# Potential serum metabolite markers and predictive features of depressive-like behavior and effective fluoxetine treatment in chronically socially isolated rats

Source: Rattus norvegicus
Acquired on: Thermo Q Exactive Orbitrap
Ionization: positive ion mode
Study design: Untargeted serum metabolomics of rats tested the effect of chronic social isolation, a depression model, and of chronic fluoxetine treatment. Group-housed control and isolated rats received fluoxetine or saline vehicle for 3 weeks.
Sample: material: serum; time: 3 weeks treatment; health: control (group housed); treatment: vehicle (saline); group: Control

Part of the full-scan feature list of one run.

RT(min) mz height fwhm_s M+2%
8.13 573.3021 1.3e6 10 -
8.13 110.0198 9.8e5 17 -
8.13 174.1258 5.0e5 10 -
8.13 154.9898 4.8e5 54 -
8.13 104.0704 4.0e5 64 -
8.13 606.3682 3.6e5 17 -
8.13 155.1175 3.4e5 10 -
8.13 224.0112 3.0e5 64 -
8.13 155.0811 2.4e5 14 -
8.13 181.0140 1.9e5 47 -
8.13 131.5333 1.5e5 47 -
8.13 306.0268 1.4e5 14 -
8.13 184.9851 1.4e5 90 -
8.19 792.5883 1.2e6 10 -
8.19 842.5879 7.4e5 10 -
8.19 69.0447 6.9e5 14 -
8.19 814.5568 5.8e5 10 -
8.19 82.0415 5.3e4 54 -
8.25 822.5968 8.9e5 10 -
8.31 796.6185 1.7e6 14 -
8.31 815.6311 8.2e5 10 -
8.31 770.5643 6.3e5 10 -
8.31 852.6080 5.4e5 14 -
8.31 83.0679 1.9e5 63 -
8.36 246.1230 1.4e6 10 -
8.36 184.0724 4.1e5 17 -
8.36 84.3938 2.1e5 13 -
8.36 184.0643 1.9e5 23 -
8.42 746.5657 1.6e6 13 -
8.42 546.2813 1.2e6 23 -
8.42 207.1123 1.0e6 10 -
8.42 748.5812 8.5e5 13 -
8.42 84.2827 8.1e5 16 -
8.42 772.6176 3.1e5 13 -
8.42 162.0579 2.0e5 17 -
8.42 628.3806 1.6e5 50 -
8.47 720.5510 1.7e6 13 -
8.47 706.5352 1.5e6 10 -
8.47 744.5878 8.9e5 16 -
8.47 718.5720 5.0e5 13 -
8.47 104.1161 4.2e5 13 -
8.47 522.2805 3.5e5 10 -
8.47 524.2969 2.3e5 13 -
8.53 104.1120 1.3e6 10 -
8.53 842.5872 1.1e6 19 -
8.53 840.5708 9.6e5 16 -
8.53 838.5563 6.9e5 16 -
8.53 796.5454 5.2e5 16 -
8.53 818.5876 4.0e5 20 -
8.58 132.0944 1.4e6 10 -
8.58 856.5661 1.4e6 13 -
8.58 144.1015 9.0e5 13 -
8.58 828.5351 8.7e5 13 -
8.58 790.5558 8.2e5 13 -
8.58 854.5506 8.0e5 16 -
8.58 812.5408 5.5e5 13 -
8.58 205.1199 4.5e5 13 -
8.58 145.0489 2.3e5 23 -
8.64 874.5765 7.4e5 16 -
8.64 148.1327 4.2e5 13 -
8.64 872.5608 3.3e5 16 -
8.64 873.5637 3.2e5 10 -
8.64 870.5459 3.2e5 10 -
8.64 75.0309 2.9e5 13 -
8.64 69.0697 2.3e5 10 -
8.64 124.0389 1.5e5 33 -
8.64 131.5332 1.5e5 33 -
8.64 111.0198 8.2e4 20 -
8.69 846.5448 5.6e5 20 -
8.69 143.1175 4.7e5 23 -
8.69 125.0149 3.9e5 39 -
8.69 70.0650 3.7e5 16 -
8.69 166.0413 3.5e5 46 -
8.69 672.4064 2.9e5 10 -
8.69 168.0384 1.6e5 46 -
8.69 171.1486 1.5e5 33 -
8.69 162.0757 9.9e4 23 -
8.69 110.5208 9.2e4 20 -
8.74 807.6329 1.3e6 13 -
8.74 372.2366 1.2e6 13 -
8.74 60.0445 1.2e6 46 -
8.74 674.4372 3.3e5 13 -
8.74 69.0446 3.2e5 10 -
8.74 117.0555 2.5e5 29 -
8.74 88.0390 2.4e5 33 -
8.74 179.0617 2.1e5 46 -
8.74 694.4213 2.1e5 20 -
8.74 342.3354 2.0e5 33 -
8.74 130.1588 1.7e5 29 -
8.74 76.0392 5.3e4 20 -
8.80 660.4206 7.7e5 10 -
8.80 827.6969 7.4e5 13 -
8.80 160.1327 6.1e5 17 -
8.80 132.0819 3.0e5 20 -
8.80 841.7125 2.6e5 17 -
8.80 83.0685 2.3e5 59 -
8.80 114.0910 2.2e5 29 -
8.80 127.0119 1.2e5 29 -
8.80 662.4347 1.2e5 13 -
8.85 783.6345 1.2e6 13 -
